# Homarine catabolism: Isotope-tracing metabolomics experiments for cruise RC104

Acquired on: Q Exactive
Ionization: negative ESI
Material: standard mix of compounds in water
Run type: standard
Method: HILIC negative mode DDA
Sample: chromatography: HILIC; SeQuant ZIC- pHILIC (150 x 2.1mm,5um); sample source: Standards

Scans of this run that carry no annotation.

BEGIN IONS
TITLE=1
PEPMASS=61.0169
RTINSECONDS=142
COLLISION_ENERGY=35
60.992 100
END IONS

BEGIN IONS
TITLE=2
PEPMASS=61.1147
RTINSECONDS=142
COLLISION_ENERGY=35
60.992 100
END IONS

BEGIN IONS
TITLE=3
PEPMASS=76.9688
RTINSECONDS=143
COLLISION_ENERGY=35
76.969 100
59.984 7
59.966 3
END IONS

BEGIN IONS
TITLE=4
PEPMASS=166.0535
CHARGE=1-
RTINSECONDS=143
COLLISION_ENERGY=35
166.054 100
79.956 47
80.964 4
END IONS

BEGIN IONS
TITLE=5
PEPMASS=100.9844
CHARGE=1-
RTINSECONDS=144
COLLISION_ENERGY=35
74.993 100
56.995 73
58.029 69
60.992 69
74.086 34
84.950 33
86.029 31
72.040 31
54.923 29
END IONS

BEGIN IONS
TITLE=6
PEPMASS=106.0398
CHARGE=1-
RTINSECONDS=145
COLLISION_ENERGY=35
106.040 100
65.013 15
64.018 11
59.995 1
103.919 1
79.029 1
69.989 1
END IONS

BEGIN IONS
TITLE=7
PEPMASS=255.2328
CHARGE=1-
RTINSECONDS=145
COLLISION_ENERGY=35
255.233 100
61.987 1
END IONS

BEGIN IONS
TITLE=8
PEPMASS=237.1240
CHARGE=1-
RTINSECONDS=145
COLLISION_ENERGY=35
237.124 100
193.134 6
66.009 1
210.077 1
END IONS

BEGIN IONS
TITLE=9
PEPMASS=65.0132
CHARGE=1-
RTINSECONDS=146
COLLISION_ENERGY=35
65.013 100
64.005 2
64.969 1
64.989 1
END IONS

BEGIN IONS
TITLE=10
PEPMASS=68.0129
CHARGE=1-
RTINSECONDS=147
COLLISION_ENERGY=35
68.013 100
50.002 38
65.997 3
END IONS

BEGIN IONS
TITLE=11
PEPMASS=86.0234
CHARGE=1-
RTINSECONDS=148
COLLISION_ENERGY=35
86.024 100
83.036 8
62.001 7
72.894 7
70.030 7
53.055 7
END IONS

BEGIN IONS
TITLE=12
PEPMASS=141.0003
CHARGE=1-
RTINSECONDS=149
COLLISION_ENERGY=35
74.993 100
63.961 19
141.001 16
97.930 6
114.008 5
97.925 4
66.003 4
END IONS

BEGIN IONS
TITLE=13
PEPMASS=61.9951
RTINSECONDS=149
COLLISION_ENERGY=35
61.987 100
61.995 26
END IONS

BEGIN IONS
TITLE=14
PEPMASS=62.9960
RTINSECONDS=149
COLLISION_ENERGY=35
62.996 100
60.992 1
END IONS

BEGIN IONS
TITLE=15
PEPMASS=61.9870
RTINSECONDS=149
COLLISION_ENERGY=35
61.987 100
61.995 24
END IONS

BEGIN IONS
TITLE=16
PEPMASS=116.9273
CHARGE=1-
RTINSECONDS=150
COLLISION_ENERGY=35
116.927 100
99.925 21
90.009 2
73.028 2
END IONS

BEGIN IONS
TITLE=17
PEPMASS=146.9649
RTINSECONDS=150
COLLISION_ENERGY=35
61.987 100
105.045 7
65.013 3
106.040 3
END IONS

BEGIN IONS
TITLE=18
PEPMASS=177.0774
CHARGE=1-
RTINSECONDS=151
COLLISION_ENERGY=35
177.077 100
82.040 65
150.066 61
106.040 57
118.040 54
136.051 50
108.056 47
65.013 45
135.067 44
135.055 41
68.024 41
154.959 28
65.997 28
137.058 27
END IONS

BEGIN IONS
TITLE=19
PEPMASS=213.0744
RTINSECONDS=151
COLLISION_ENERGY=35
213.078 100
64.969 21
149.116 12
63.961 10
147.100 8
142.004 5
93.053 4
141.001 3
92.049 3
136.043 3
157.015 3
65.968 2
137.046 2
148.112 2
END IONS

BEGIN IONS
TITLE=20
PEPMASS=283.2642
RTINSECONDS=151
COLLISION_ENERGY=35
283.264 100
END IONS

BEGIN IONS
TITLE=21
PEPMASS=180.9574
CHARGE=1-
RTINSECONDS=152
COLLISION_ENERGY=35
74.993 100
140.965 43
153.018 29
91.018 14
158.975 13
135.008 12
61.987 6
95.975 6
180.957 4
80.916 3
END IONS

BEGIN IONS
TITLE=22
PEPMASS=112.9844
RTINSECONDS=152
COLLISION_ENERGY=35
68.995 100
112.984 6
END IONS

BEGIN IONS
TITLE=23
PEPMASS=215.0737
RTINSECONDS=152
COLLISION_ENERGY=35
215.074 100
66.965 24
149.116 14
65.957 10
147.100 9
144.008 6
144.000 5
142.996 4
93.053 4
92.049 3
138.039 3
159.011 2
148.961 2
171.019 1
END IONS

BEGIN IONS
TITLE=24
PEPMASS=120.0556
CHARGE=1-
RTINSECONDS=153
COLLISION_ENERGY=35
120.056 100
79.029 4
61.987 4
65.013 3
65.997 2
103.919 2
66.076 1
93.008 1
84.057 1
78.104 1
END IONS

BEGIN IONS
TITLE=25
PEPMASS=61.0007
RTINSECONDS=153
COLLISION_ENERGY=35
60.992 100
END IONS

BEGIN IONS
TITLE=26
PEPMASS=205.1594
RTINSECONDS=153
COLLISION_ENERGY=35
205.159 100
56.995 8
166.053 5
59.984 2
61.987 1
72.968 1
79.956 1
189.128 1
END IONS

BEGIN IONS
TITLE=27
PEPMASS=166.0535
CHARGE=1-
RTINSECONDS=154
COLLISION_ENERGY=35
166.054 100
79.956 47
80.964 4
END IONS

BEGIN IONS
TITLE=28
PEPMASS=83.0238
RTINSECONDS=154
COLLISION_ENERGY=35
83.024 100
65.013 1
68.000 1
END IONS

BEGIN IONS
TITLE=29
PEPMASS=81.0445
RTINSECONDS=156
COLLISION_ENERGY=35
81.045 100
65.013 18
64.018 5
76.944 1
END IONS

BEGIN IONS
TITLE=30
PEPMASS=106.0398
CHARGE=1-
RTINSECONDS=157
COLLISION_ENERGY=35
106.040 100
65.013 14
64.018 11
59.995 1
79.029 1
END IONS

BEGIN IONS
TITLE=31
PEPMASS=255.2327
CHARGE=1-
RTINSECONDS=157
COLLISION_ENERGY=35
255.233 100
END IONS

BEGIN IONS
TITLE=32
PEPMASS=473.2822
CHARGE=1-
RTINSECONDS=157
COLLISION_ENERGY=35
473.283 100
205.160 7
457.252 4
223.267 1
223.277 1
465.949 1
69.023 1
116.141 1
110.031 1
68.909 1
61.025 1
END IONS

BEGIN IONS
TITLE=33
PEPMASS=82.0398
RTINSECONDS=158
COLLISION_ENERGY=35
82.040 100
65.997 13
66.009 12
64.018 6
65.013 2
END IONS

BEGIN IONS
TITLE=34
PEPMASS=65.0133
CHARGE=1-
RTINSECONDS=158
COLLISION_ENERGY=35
65.013 100
64.006 2
64.969 1
END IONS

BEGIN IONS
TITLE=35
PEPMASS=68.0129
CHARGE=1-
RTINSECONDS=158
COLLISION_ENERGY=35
68.013 100
50.002 41
65.997 2
END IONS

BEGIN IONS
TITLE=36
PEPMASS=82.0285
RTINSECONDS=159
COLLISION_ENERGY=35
82.029 100
65.997 12
66.009 10
64.018 7
END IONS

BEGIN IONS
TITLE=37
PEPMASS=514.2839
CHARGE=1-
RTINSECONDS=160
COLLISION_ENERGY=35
514.284 100
215.754 10
63.088 1
464.919 1
52.076 1
259.855 1
92.934 1
396.423 1
50.953 1
69.942 1
82.068 1
69.011 1
END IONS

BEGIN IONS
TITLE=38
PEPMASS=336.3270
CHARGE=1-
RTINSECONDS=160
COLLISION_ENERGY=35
336.328 100
58.029 6
274.881 4
61.987 3
254.907 2
302.016 2
159.120 2
184.080 2
200.823 2
61.983 2
222.936 2
END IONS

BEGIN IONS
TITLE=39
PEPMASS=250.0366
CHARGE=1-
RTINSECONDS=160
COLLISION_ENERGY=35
166.054 100
61.987 40
232.295 27
135.883 25
83.100 24
102.096 22
END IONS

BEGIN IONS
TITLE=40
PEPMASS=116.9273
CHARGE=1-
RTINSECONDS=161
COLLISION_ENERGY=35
116.927 100
99.925 21
90.009 2
73.028 1
END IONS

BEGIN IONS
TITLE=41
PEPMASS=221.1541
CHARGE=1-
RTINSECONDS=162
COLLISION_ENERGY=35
221.154 100
56.995 2
114.937 2
164.083 1
207.139 1
154.946 1
61.987 1
72.968 1
78.053 1
183.086 1
END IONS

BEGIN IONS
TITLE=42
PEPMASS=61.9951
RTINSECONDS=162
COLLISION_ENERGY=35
61.987 100
61.995 23
END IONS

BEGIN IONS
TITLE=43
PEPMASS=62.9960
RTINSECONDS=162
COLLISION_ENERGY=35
62.996 100
60.992 1
END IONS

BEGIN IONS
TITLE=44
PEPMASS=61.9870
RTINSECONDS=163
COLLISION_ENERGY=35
61.987 100
61.995 23
END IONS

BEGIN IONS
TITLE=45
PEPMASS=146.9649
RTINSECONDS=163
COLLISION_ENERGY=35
61.987 100
105.045 5
END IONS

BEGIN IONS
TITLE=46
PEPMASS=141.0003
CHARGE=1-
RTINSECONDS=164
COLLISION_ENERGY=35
74.993 100
63.961 20
141.001 19
99.055 6
68.972 4
95.007 3
92.861 3
60.988 3
50.980 3
END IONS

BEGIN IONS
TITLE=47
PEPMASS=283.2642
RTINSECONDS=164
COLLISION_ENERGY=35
283.264 100
218.305 1
265.073 1
END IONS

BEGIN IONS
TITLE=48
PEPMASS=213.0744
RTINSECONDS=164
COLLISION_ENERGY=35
213.078 100
64.969 21
149.116 11
63.961 10
147.100 7
142.004 5
141.001 4
93.053 3
92.049 3
136.043 3
156.012 2
157.015 2
137.046 2
148.112 2
END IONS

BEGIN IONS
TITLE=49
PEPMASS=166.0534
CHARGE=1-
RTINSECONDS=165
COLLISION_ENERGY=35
166.054 100
79.956 46
80.964 4
END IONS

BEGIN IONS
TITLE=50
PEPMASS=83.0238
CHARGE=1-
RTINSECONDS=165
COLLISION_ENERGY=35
83.024 100
65.013 1
END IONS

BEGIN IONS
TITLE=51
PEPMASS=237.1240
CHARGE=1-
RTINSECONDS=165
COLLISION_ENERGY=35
237.124 100
193.134 6
210.078 3
183.067 2
195.067 1
172.062 1
61.987 1
196.901 1
196.062 1
147.944 1
227.151 1
150.128 1
180.147 1
205.948 1
END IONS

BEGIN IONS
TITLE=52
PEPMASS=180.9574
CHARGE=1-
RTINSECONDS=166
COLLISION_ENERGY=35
74.993 100
140.965 44
153.018 26
158.975 15
91.018 12
95.975 8
135.008 8
61.987 6
180.957 5
78.958 4
END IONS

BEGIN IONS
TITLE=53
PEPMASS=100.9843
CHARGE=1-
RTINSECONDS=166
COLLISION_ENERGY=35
74.993 100
56.995 72
58.029 42
84.950 31
60.992 29
END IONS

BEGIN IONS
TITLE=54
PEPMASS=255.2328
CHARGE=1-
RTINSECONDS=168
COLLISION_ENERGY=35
255.233 100
END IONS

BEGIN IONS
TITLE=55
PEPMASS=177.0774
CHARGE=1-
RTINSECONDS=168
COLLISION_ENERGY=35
177.078 100
135.067 67
136.050 63
150.066 55
65.013 54
106.040 48
118.040 47
135.055 44
108.056 43
82.040 43
81.045 35
78.918 32
75.090 28
67.029 27
END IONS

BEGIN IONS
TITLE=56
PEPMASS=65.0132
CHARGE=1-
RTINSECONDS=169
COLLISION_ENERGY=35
65.013 100
64.005 2
64.969 1
END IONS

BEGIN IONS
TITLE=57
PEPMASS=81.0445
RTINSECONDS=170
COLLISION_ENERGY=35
81.045 100
65.013 20
64.018 6
END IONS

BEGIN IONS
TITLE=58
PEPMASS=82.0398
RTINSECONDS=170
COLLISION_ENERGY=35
82.040 100
65.997 14
66.009 8
64.018 7
66.017 3
69.071 1
END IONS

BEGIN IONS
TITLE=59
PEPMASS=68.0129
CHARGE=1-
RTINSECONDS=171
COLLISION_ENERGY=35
68.013 100
50.002 35
65.997 3
END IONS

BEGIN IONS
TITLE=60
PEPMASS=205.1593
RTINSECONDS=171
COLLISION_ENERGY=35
205.159 100
56.995 7
166.054 5
59.984 2
61.987 1
189.128 1
79.956 1
72.969 1
END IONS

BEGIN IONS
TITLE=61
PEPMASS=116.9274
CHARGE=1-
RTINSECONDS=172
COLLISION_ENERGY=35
116.927 100
99.925 20
90.008 3
73.028 2
END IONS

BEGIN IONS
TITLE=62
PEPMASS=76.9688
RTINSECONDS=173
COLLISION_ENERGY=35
76.969 100
59.984 9
59.966 3
END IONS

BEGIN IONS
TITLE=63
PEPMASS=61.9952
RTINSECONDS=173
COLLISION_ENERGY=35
61.987 100
61.995 24
END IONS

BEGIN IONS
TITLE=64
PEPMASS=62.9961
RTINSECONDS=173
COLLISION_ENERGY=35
62.996 100
60.992 1
END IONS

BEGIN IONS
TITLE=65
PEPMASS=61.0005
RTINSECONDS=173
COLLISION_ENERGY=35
60.992 100
END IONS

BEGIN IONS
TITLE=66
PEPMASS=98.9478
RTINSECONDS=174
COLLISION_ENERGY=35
98.948 100
82.953 2
71.013 1
58.029 1
END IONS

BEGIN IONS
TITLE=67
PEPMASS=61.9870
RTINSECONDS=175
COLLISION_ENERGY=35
61.987 100
61.995 25
END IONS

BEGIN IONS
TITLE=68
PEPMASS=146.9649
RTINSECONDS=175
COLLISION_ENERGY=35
61.987 100
105.045 5
END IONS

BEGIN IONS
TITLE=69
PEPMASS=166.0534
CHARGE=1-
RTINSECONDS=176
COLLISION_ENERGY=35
166.054 100
79.956 47
80.964 4
END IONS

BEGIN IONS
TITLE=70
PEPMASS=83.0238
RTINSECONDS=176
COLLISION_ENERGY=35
83.024 100
65.013 1
END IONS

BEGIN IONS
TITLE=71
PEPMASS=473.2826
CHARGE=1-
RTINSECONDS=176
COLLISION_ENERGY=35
473.283 100
205.160 7
457.251 5
61.987 1
309.762 1
191.847 1
125.039 1
122.851 1
311.367 1
128.905 1
420.769 1
224.077 1
445.309 1
160.130 1
END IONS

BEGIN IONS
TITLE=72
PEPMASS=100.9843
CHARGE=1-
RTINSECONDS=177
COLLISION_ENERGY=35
74.993 100
56.995 67
58.029 65
60.992 58
84.950 43
75.937 37
END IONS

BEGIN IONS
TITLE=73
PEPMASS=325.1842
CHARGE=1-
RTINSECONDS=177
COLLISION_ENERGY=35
325.185 100
183.011 18
184.019 3
61.987 3
212.108 2
197.027 2
222.740 2
69.049 2
76.910 1
222.750 1
53.905 1
146.875 1
149.854 1
50.977 1
END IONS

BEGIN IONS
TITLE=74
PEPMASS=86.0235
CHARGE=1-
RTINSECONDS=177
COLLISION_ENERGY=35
86.024 100
82.022 8
68.925 7
77.041 7
END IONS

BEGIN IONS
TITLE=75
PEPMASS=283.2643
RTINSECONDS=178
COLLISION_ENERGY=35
283.264 100
265.073 1
END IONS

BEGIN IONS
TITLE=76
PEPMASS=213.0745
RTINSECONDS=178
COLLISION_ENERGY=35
213.078 100
64.969 20
149.116 12
63.961 10
147.100 7
142.004 5
93.053 3
92.049 3
141.001 3
136.043 3
157.015 2
137.046 2
148.112 1
65.968 1
END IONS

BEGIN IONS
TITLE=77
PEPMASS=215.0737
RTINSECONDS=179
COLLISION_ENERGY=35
215.074 100
66.965 22
149.116 14
65.957 11
147.100 9
144.000 6
144.008 5
142.996 3
93.053 3
138.039 3
92.049 2
159.011 2
139.042 2
158.007 1
END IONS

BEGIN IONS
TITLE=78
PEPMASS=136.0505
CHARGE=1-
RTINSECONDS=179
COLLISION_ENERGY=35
136.051 100
65.013 34
118.040 34
94.040 25
67.029 23
63.961 20
106.040 19
96.032 16
65.997 15
109.040 14
95.024 14
93.033 12
76.087 12
95.975 11
END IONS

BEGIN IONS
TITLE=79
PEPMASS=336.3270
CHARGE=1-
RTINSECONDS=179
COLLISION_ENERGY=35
336.328 100
274.881 6
58.029 4
254.906 3
68.976 2
61.987 2
318.888 2
144.085 2
227.043 2
70.063 2
129.004 2
126.924 2
END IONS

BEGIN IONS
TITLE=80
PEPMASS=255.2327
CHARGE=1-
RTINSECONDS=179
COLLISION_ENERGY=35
255.233 100
END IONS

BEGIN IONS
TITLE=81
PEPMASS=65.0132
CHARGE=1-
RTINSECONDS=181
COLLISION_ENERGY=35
65.013 100
64.005 2
64.969 1
END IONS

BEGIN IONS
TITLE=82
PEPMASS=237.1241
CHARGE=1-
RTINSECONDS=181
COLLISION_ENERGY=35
237.124 100
193.134 6
150.128 2
210.078 1
165.842 1
50.025 1
84.889 1
152.921 1
122.939 1
71.953 1
68.981 1
61.056 1
173.023 1
END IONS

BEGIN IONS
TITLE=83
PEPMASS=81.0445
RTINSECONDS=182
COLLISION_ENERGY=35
81.045 100
65.013 21
64.018 5
END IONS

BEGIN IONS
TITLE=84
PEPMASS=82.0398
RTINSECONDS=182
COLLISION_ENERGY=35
82.040 100
66.009 12
65.997 9
64.018 7
66.017 2
END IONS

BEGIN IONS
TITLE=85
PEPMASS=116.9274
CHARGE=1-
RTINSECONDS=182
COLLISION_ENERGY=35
116.927 100
99.925 19
90.009 3
73.028 2
END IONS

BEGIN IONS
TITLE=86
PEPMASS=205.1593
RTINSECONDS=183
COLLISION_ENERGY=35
205.159 100
56.995 5
166.054 4
59.984 1
189.128 1
END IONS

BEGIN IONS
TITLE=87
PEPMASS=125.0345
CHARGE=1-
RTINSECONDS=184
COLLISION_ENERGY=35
125.035 100
81.952 28
65.901 2
70.050 1
61.963 1
END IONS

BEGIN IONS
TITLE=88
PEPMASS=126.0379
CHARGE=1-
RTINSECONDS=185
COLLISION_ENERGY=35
126.038 100
71.901 13
81.952 12
68.961 10
71.955 9
79.027 8
83.987 8
END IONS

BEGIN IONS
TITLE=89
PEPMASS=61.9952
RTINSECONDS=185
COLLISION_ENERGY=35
61.987 100
61.995 23
END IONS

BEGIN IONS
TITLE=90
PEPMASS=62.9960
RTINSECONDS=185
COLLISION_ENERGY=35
62.996 100
END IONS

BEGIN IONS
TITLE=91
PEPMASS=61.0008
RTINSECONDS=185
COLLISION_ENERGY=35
60.992 100
END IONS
